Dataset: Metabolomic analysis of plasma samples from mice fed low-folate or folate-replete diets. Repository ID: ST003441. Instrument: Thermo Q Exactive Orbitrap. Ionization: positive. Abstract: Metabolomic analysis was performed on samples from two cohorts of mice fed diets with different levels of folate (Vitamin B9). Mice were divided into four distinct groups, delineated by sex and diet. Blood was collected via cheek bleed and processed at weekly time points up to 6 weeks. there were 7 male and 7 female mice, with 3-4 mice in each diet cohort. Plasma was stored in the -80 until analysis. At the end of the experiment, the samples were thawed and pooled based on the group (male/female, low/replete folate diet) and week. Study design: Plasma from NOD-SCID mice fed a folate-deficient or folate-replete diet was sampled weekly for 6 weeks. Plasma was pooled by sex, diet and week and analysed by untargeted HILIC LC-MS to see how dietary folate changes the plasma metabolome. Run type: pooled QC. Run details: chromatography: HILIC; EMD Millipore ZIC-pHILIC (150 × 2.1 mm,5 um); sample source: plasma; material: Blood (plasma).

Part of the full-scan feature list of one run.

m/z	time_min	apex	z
134.118	10.97	1.5e5	-
822.275	10.99	4.3e5	-
797.752	11.01	2.0e5	-
735.668	11.06	6.2e5	-
798.838	11.06	4.2e5	-
735.831	11.06	2.7e5	-
329.005	11.06	1.7e5	-
262.907	11.06	1.6e5	-
735.696	11.08	4.6e5	-
735.750	11.08	4.2e5	-
316.127	11.08	2.9e5	-
310.113	11.10	3.0e5	-
83.060	11.14	2.3e5	-
755.660	11.18	5.4e5	-
798.323	11.18	2.7e5	-
347.180	11.20	4.9e5	-
822.247	11.20	4.3e5	-
212.105	11.20	3.1e5	-
798.783	11.22	6.9e5	-
291.155	11.22	5.3e5	-
755.741	11.22	5.1e5	-
822.188	11.22	5.1e5	-
295.150	11.24	9.8e5	-
798.698	11.24	3.4e5	-
776.480	11.24	2.8e5	-
617.178	11.24	2.2e5	-
103.955	11.24	1.8e5	-
798.731	11.26	6.7e5	-
755.255	11.26	4.0e5	-
796.206	11.26	2.5e5	-
735.855	11.28	4.0e5	-
758.394	11.28	3.5e5	-
774.902	11.28	2.3e5	-
776.676	11.30	7.9e5	-
753.139	11.30	3.1e5	-
291.130	11.32	7.5e5	-
205.118	11.32	7.3e5	-
175.144	11.34	9.2e5	-
755.576	11.34	4.5e5	-
142.948	11.34	4.5e5	-
